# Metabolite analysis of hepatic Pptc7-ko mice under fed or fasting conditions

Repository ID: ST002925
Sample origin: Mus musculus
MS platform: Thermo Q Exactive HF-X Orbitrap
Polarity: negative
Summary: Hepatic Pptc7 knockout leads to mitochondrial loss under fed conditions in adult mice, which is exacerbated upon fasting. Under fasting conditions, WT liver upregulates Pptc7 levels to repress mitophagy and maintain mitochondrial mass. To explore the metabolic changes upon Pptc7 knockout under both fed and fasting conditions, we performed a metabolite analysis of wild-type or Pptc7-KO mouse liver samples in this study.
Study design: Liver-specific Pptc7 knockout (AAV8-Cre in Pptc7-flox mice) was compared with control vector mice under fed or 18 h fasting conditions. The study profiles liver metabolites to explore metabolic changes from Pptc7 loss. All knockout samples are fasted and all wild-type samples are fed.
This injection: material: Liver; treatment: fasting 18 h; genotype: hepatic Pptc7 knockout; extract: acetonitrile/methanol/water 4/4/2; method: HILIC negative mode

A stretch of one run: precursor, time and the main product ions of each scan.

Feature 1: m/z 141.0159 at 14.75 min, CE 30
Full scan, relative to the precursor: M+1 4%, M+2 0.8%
**Top [>50%]** 59.0127
**Mid [5-20%]** 90.0619,68.0556,50.9257

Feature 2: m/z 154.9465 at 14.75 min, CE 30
**Top [>50%]** 59.0127
**High [20-50%]** 154.9465

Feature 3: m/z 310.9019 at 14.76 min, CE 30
**Top [>50%]** 292.8914,274.8808

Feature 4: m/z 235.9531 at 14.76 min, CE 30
**Top [>50%]** 61.9872
**Low [<5%]** 217.9095

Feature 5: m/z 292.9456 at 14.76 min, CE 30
**Top [>50%]** 274.8807
**Mid [5-20%]** 232.9243

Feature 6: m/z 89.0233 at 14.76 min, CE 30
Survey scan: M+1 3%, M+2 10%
**Top [>50%]** 89.0234
**Low [<5%]** 87.0076,71.0127,61.0418

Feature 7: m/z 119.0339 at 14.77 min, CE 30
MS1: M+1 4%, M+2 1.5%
**Top [>50%]** 117.4043,107.2822,96.2626,94.0289,84.6002,68.8287,61.7237,60.2014,57.4245,57.0584,52.7978,51.8064

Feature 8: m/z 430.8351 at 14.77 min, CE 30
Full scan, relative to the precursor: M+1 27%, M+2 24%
**Top [>50%]** 412.8248

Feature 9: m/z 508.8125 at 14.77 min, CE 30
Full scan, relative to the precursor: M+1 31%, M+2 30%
**Top [>50%]** 508.8125
**High [20-50%]** 490.8018
**Low [<5%]** 412.8244

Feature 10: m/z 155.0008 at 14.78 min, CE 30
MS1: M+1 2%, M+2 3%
**Top [>50%]** 59.0127
**Low [<5%]** 136.9358

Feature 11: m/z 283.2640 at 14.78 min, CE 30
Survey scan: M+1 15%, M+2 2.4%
**Top [>50%]** 283.2641
**Low [<5%]** 201.0247

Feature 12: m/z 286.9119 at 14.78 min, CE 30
**Top [>50%]** 232.9243

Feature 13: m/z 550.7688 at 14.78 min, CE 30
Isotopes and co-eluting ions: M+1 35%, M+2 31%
**Top [>50%]** 550.7692,532.7582
**Mid [5-20%]** 274.8805
**Low [<5%]** 227.9081

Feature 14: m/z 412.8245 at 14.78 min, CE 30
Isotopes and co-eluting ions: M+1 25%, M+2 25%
**Top [>50%]** 412.8246
**Low [<5%]** 395.8204,370.8685,82.9531

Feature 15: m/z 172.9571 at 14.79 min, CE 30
**Top [>50%]** 154.9464
**Mid [5-20%]** 172.9570

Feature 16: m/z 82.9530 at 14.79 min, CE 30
**Top [>50%]** 82.9530
**Low [<5%]** 66.9581

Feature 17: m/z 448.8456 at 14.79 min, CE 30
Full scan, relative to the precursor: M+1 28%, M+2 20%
**Top [>50%]** 412.8248

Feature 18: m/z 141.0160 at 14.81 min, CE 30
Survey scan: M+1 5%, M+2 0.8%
**Top [>50%]** 59.0127
**Mid [5-20%]** 104.5065,98.8170,97.1501,94.8746,94.7260,80.7765,69.4571,68.8403,66.5909,62.5796,61.5407,56.2492

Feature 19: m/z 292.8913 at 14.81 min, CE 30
**Top [>50%]** 274.8809
**High [20-50%]** 292.8914
**Mid [5-20%]** 232.9244

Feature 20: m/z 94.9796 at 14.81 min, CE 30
**Top [>50%]** 76.9689
**High [20-50%]** 94.9795

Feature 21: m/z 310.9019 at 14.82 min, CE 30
**Top [>50%]** 292.8912,274.8807

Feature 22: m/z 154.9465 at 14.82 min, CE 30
**Top [>50%]** 59.0127
**High [20-50%]** 154.9465

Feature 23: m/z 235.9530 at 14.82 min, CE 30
**Top [>50%]** 61.9872

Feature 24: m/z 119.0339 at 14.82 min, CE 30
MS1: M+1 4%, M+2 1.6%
**Top [>50%]** 69.4777,67.6091

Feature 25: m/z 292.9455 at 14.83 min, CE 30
**Top [>50%]** 274.8808
**Mid [5-20%]** 232.9243

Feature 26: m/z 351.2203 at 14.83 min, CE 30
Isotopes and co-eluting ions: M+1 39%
**Top [>50%]** 255.2328,116.9275
**High [20-50%]** 292.8912,274.8808
**Mid [5-20%]** 332.8457,314.8735,294.8879
**Low [<5%]** 332.8844,78.9579

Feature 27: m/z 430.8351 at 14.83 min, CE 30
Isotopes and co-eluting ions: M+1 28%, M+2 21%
**Top [>50%]** 412.8248

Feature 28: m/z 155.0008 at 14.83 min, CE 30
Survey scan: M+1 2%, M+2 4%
**Top [>50%]** 59.0127

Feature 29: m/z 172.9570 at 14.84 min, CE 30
**Top [>50%]** 154.9465
**Mid [5-20%]** 172.9572

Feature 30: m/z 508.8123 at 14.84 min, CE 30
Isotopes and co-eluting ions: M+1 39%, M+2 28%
**Top [>50%]** 508.8126
**High [20-50%]** 490.8020
**Low [<5%]** 412.8244
